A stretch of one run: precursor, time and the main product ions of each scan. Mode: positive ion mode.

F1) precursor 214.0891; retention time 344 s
above 30% of base peak: 155.025	158.014	172.197	196.211	197.145
10-30%: 99.102	101.105	137.105	154.015	171.055
below 10%: 96.012	112.111	113.065	119.102	128.099	138.168	169.126	186.089	187.117

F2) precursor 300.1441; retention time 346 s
above 30% of base peak: 282.132	283.073
10-30%: 211.005	212.129	232.084	234.156	240.004	240.862	241.951
below 10%: 99.129	139.957	156.111	158.194	167.105	168.187	169.098	236.278	256.167	258.202	264.311	268.288	281.238

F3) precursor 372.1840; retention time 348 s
above 30% of base peak: 337.170	355.242	356.147
10-30%: 177.071	186.153	248.140	249.088	259.204	260.182	269.245	298.892	309.097	312.079	313.108	314.237	326.245	327.171	328.207	330.030	350.059	354.133
below 10%: 336.188

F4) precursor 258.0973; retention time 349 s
above 30% of base peak: 240.139	241.151
10-30%: 199.138	230.182
below 10%: 86.041	100.077	104.061	119.054	129.025	134.907	140.919	147.155	164.211	176.189	200.150	200.976	213.135	215.153	226.179	228.143	229.256	239.034

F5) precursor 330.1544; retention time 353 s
above 30% of base peak: 185.966	207.071	268.325
10-30%: 269.303	313.210
below 10%: 107.093	137.126	145.101	169.067	206.098	207.800	245.161	253.162	254.175	258.141	259.183	267.097	270.328	272.218	295.103	302.947	312.386

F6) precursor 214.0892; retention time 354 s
above 30% of base peak: 155.159	158.098	196.030	197.247
10-30%: 138.005	180.207	185.065
below 10%: 59.026	111.141	123.021	124.932	130.044	137.129	141.037	146.031	152.112	153.128	154.124	156.113	160.190	168.051	179.148

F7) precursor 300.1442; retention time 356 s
above 30% of base peak: 240.175	282.189	283.288
10-30%: 106.971	152.158	167.929	264.272
below 10%: 106.089	125.071	140.103	146.940	196.107	199.205	200.087	204.116	218.094	254.279	256.209	265.239	268.203	273.270	285.061

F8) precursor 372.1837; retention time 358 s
above 30% of base peak: 269.279	354.313	355.153	356.074
10-30%: 185.962	207.237	260.262	268.236	271.214	309.090	314.222	336.193	337.222	356.912
below 10%: 145.018	179.212	205.219	248.184	249.276	270.156	295.203	312.341

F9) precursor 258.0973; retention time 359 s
above 30% of base peak: 240.133	241.228
10-30%: 198.118
below 10%: 80.945	106.079	109.056	114.011	119.111	138.175	163.020	172.198	186.953	199.050	205.111	214.087	216.156	217.057	218.072	222.192	230.192	238.754	241.959

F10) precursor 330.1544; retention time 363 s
above 30% of base peak: 207.164	268.184	269.273
10-30%: 145.044	186.039	272.145	312.313	313.202	330.159
below 10%: 124.138	137.085	156.016	169.111	188.131	189.962	193.013	253.058	254.188	270.269	271.078	295.156	302.871

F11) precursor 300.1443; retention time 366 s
above 30% of base peak: 282.015	283.289
10-30%: 168.065	220.158	257.995	284.118
below 10%: 99.104	116.055	138.151	142.973	149.103	173.052	176.110	193.901	196.202	209.262	212.163	224.227	226.236	238.157	239.917	265.008

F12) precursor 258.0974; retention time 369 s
above 30% of base peak: 241.176
10-30%: 145.117	176.113	198.092	199.081	202.170	237.903
below 10%: 105.014	127.967	137.914	157.099	158.082	159.863	166.181	186.135	200.245	212.215	217.125	222.072	222.783	226.085	230.287

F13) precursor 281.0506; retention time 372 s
above 30% of base peak: 206.148	207.146	263.258
10-30%: 245.260
below 10%: 96.986	105.004	111.049	121.111	149.018	151.050	174.083	211.209	220.250	221.246	223.267	227.172	235.159	239.166	248.960	264.295	265.076	267.095

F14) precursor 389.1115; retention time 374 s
above 30% of base peak: 371.298	372.180
10-30%: 123.048	187.132	243.185	266.122	277.153	297.043	328.762	331.212	353.288	354.110	362.042
below 10%: 125.023	189.134	192.992	197.028	203.164	204.023	292.940	303.986	380.083

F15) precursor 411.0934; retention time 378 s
above 30% of base peak: 351.091	369.141	375.284	392.271	393.249	394.299
10-30%: 161.048	165.059	183.177	220.180	255.186	293.152	297.132	305.144	311.389	323.017	337.148	352.061	353.156	365.280	382.256	401.419

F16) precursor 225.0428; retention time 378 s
above 30% of base peak: 209.029
10-30%: 211.008
below 10%: 106.985	124.087	148.028	153.051	153.930	179.011	184.962	202.013

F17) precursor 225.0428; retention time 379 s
above 30% of base peak: 208.924
10-30%: 207.189	211.084
below 10%: 95.025	111.064	123.013	123.920	154.802	161.129	165.116	167.120	178.971	184.046	189.031	202.199	209.809

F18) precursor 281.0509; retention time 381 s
above 30% of base peak: 207.214	263.119
10-30%: 137.182	139.008	150.957	167.053	182.058	204.906	223.155	235.040	264.212	265.101	267.082
below 10%: 149.051	165.028	199.064	225.257	233.963	245.187	249.930	253.240	267.784

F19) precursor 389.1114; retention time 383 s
above 30% of base peak: 221.251	251.026	297.010	371.333	372.288
10-30%: 96.955	108.998	167.167	174.971	195.102	209.057	273.238	279.274	302.003	308.921	316.176	329.054	343.409	353.027	362.173	370.360	380.833

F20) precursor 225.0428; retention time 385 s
above 30% of base peak: 209.029
10-30%: 211.008
below 10%: 91.059	97.853	101.052	108.010	207.031

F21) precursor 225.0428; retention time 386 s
above 30% of base peak: 208.935
10-30%: 207.080	211.008
below 10%: 143.004	165.130	189.075	196.923	209.787	211.757	213.068

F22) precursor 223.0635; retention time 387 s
above 30% of base peak: 206.949
10-30%: 208.952
below 10%: 205.132

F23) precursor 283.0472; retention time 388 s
above 30% of base peak: 255.148	265.255	267.029
10-30%: 132.934	195.184	223.139	266.162	269.109
below 10%: 109.021	139.061	169.208	171.200	177.201	184.973	191.118	209.156	219.239	221.193	224.143	225.190	227.251	268.034

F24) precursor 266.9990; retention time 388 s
above 30% of base peak: 183.092	227.926	237.921
10-30%: 129.073	145.105	179.035
below 10%: 97.894	114.843	122.060	169.086	176.110	192.976	207.028	209.914	224.966	224.980	249.993	250.970

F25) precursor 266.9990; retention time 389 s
above 30% of base peak: 123.048	175.985	207.065	211.142	249.218
10-30%: 168.956	177.065	179.154	183.052	203.212	208.147	209.013	221.211	231.150	235.175	250.102
below 10%: 129.094	139.181	140.996	143.077	145.104	197.190

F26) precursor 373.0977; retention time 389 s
above 30% of base peak: 268.996	287.007	357.068
10-30%: 283.048	285.010	286.009
below 10%: 90.112	149.043	266.998	267.999	281.045	282.150

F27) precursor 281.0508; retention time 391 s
above 30% of base peak: 204.957	206.015	206.975	245.230	263.134
10-30%: 141.110	151.118	161.155	165.041	262.175
below 10%: 119.112	124.108	142.826	155.008	175.168	183.161	199.179	223.191	235.255	246.229	267.121	268.917

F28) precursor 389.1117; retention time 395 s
above 30% of base peak: 371.257	372.171
10-30%: 149.023	167.051	306.342	329.017	330.325	345.260	353.230	361.375	362.101	370.244
below 10%: 123.061	135.016	165.083	193.145	205.146	265.239	291.194	328.198	331.181	343.251

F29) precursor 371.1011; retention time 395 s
above 30% of base peak: 266.999	285.010	355.070
10-30%: 268.264	320.854
below 10%: 268.979	281.050	299.061	330.849

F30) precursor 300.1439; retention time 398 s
above 30% of base peak: 282.098	283.171
10-30%: 192.158	199.090	240.273	254.070
below 10%: 112.056	128.050	135.073	164.056	168.075	169.020	196.060	211.199	242.095	257.854	259.010	266.039	268.151	269.268	271.151	284.195

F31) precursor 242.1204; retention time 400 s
above 30% of base peak: 182.094	206.229	224.016	225.135
10-30%: 113.116	160.038	164.018	184.144	198.971	214.024
below 10%: 107.140	122.069	142.023	157.093	170.067	172.051	186.200	194.096	200.080	200.924	225.938	227.128

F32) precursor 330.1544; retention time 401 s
above 30% of base peak: 207.026	268.220	313.170
10-30%: 185.993	258.049	269.255	272.183	312.282	330.155
below 10%: 72.998	135.035	145.012	187.194	229.858	253.000	254.162	255.280	270.119	295.136	303.186	311.332	315.334

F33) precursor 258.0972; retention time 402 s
above 30% of base peak: 240.242	241.232
10-30%: 173.027	185.046	198.196	199.044	199.976	222.161
below 10%: 83.102	141.868	153.098	164.907	168.147	170.112	190.023	210.193	212.110	212.983	215.078	226.129	230.127	239.188

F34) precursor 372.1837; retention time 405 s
above 30% of base peak: 355.238	356.160
10-30%: 354.187
below 10%: 123.105	147.128	224.117	249.208	269.288	283.312	284.069	301.985	308.305	312.286	313.343	314.230	316.129	326.330	330.069	336.276	337.322	353.184	357.062

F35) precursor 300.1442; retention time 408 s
above 30% of base peak: 282.158	283.256
10-30%: 170.937	245.020	254.110	262.884	284.267
below 10%: 97.024	114.105	120.947	142.097	142.973	151.184	165.083	166.865	212.201	225.828	237.212	238.267	240.130	259.042	281.045

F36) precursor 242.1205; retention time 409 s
above 30% of base peak: 182.138	200.060	224.226	225.283
10-30%: 135.132	165.110	181.131	183.053	197.163	206.188
below 10%: 82.036	117.109	125.946	143.108	145.172	166.170	179.219	184.898	186.097	200.963	207.216	214.083

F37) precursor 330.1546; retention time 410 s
above 30% of base peak: 207.086	268.261	269.286
10-30%: 186.061	270.240	312.255	313.223
below 10%: 145.144	167.876	182.113	187.004	187.977	211.254	244.995	253.211	256.231	257.303	258.110	272.205	283.237	289.849	294.970

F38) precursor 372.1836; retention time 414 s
above 30% of base peak: 354.229	356.054
10-30%: 355.145
below 10%: 129.073	165.118	177.120	240.118	242.208	248.139	249.185	255.174	260.081	268.245	269.301	288.321	312.200	314.264	326.280	331.159	332.088	337.309	353.280

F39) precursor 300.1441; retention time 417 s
above 30% of base peak: 282.261	283.171
10-30%: 80.940	142.161	167.127	168.089	177.006	240.126	241.035	272.735	284.327
below 10%: 87.993	109.149	116.000	122.853	135.915	204.084	225.090	243.000	245.210	268.220	274.271

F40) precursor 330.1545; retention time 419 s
above 30% of base peak: 207.035	268.220	269.222
10-30%: 185.978	312.269	313.226
below 10%: 124.151	137.043	145.064	165.160	187.061	245.093	251.746	254.206	255.131	256.154	258.183	270.194	272.164	288.077	294.052	295.207

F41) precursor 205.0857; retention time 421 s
above 30% of base peak: 205.086
below 10%: 105.902

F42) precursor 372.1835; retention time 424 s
above 30% of base peak: 355.261	356.072
10-30%: 260.322	286.914	312.321	326.314	354.421
below 10%: 111.019	129.075	147.131	175.029	186.063	187.097	241.117	268.270	278.031	295.178	309.013	314.216	327.221	337.252	364.167

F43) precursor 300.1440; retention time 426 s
above 30% of base peak: 282.158	283.121
10-30%: 113.075	193.112	211.142	226.064	239.937	240.855	242.294	254.190	256.952	258.169	264.084	265.066
below 10%: 106.074	111.115	138.962	154.911	168.175	175.016	177.094	259.079

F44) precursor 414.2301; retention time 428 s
above 30% of base peak: 301.032	357.152	395.288	396.235	397.150
10-30%: 187.080	229.176	302.214	326.921	328.970	354.117	405.889
below 10%: 139.942	204.183	209.128	232.102	284.153	343.173	344.980	350.948	360.090	379.265

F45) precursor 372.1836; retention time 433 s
above 30% of base peak: 356.072
10-30%: 354.187	355.179
below 10%: 157.119	239.153	240.254	242.088	252.272	260.292	286.987	291.167	295.204	309.192	311.994	312.984	314.329	329.268	337.106	344.008	356.911

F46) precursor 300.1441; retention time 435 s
above 30% of base peak: 282.193	283.116	284.155
10-30%: 106.093	127.081	247.275	258.279	264.156	268.121	284.766
below 10%: 137.029	169.161	176.924	180.071	199.120	214.219	216.183	280.934

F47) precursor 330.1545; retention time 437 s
above 30% of base peak: 186.064	207.129	268.247	269.307
10-30%: 272.264	312.221	313.110
below 10%: 124.041	145.065	169.153	211.155	253.205	254.216	256.077	258.277	271.221	273.313	287.155	288.772	294.189	295.284	311.226

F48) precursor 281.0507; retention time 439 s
above 30% of base peak: 205.234	206.212	207.085	221.180	263.153
10-30%: 123.109	136.972	139.143	171.017	191.184	223.180	234.094
below 10%: 95.024	150.995	165.101	167.125	197.111	208.779	224.122	262.233	267.107	268.185

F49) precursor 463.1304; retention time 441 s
above 30% of base peak: 444.447	445.299	446.130
10-30%: 303.018	323.151	371.129	454.948
below 10%: 149.064	155.019	265.207	277.336	289.310	297.259	328.348	343.074	347.280	348.792	364.991	405.930	422.082	440.460	446.916

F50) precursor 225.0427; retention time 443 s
above 30% of base peak: 209.029
10-30%: 211.008
below 10%: 109.075	119.910	153.976	186.849	207.030

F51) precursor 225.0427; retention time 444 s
above 30% of base peak: 209.143
10-30%: 210.917
below 10%: 164.957	193.053	206.969	208.101

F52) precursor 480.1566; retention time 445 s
above 30% of base peak: 408.872	420.124	422.053	461.429	462.245	463.305	471.537
10-30%: 123.130	150.986	297.146	344.178	357.197	394.934	403.130	419.292	421.067	438.317	438.978	444.036	446.662	468.407	472.139

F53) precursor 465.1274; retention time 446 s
above 30% of base peak: 447.247
10-30%: 337.149	389.356	391.312	424.195	429.697
below 10%: 197.131	261.188	265.105	297.138	299.155	303.180	343.348	373.210	377.390	383.398	390.214	407.322	414.188	435.314	442.105	447.992

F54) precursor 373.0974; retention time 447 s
above 30% of base peak: 268.996	287.007	357.068
10-30%: 266.999	285.010	286.010
below 10%: 91.058	149.045	151.041	193.224	195.869	201.836	243.985	248.977	267.999	270.973	281.047	283.047	301.059	324.959	341.036	355.070

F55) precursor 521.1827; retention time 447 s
above 30% of base peak: 281.051	298.975	357.214	385.139	457.146	461.468	475.000	485.332	503.436	504.258	512.691
10-30%: 186.150	265.262	419.201	421.182	439.012	444.929	471.057	473.282	479.230	487.091	505.115

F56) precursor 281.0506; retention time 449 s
above 30% of base peak: 205.803	207.111	221.120	263.085	266.944
10-30%: 147.008	149.150	194.145	245.177	264.916
below 10%: 152.968	191.099	235.214	239.104

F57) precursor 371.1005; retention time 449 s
above 30% of base peak: 266.999	285.010	355.070
10-30%: 281.051
below 10%: 91.057	149.045	223.065	268.979	299.061	339.039

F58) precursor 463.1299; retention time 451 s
above 30% of base peak: 445.201
10-30%: 371.054	391.365	446.212
below 10%: 183.090	207.113	209.192	223.125	281.182	291.245	297.249	342.770	349.214	359.310	377.846	404.150	405.228	415.463	418.183	422.187	427.450	428.319

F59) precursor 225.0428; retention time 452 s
above 30% of base peak: 209.029
10-30%: 211.008
below 10%: 105.033	128.874	147.815	170.825	172.176	179.040	188.862	207.030

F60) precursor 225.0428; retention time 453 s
above 30% of base peak: 208.948
10-30%: 207.089	211.063
below 10%: 99.117	120.972	123.829	151.102	165.083	169.077	178.194	179.163	183.170	184.111	194.982	213.098

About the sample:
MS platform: LTQ Velos ETD
Method: LC-MS/MS lipidomics positive mode
Run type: blank
Project: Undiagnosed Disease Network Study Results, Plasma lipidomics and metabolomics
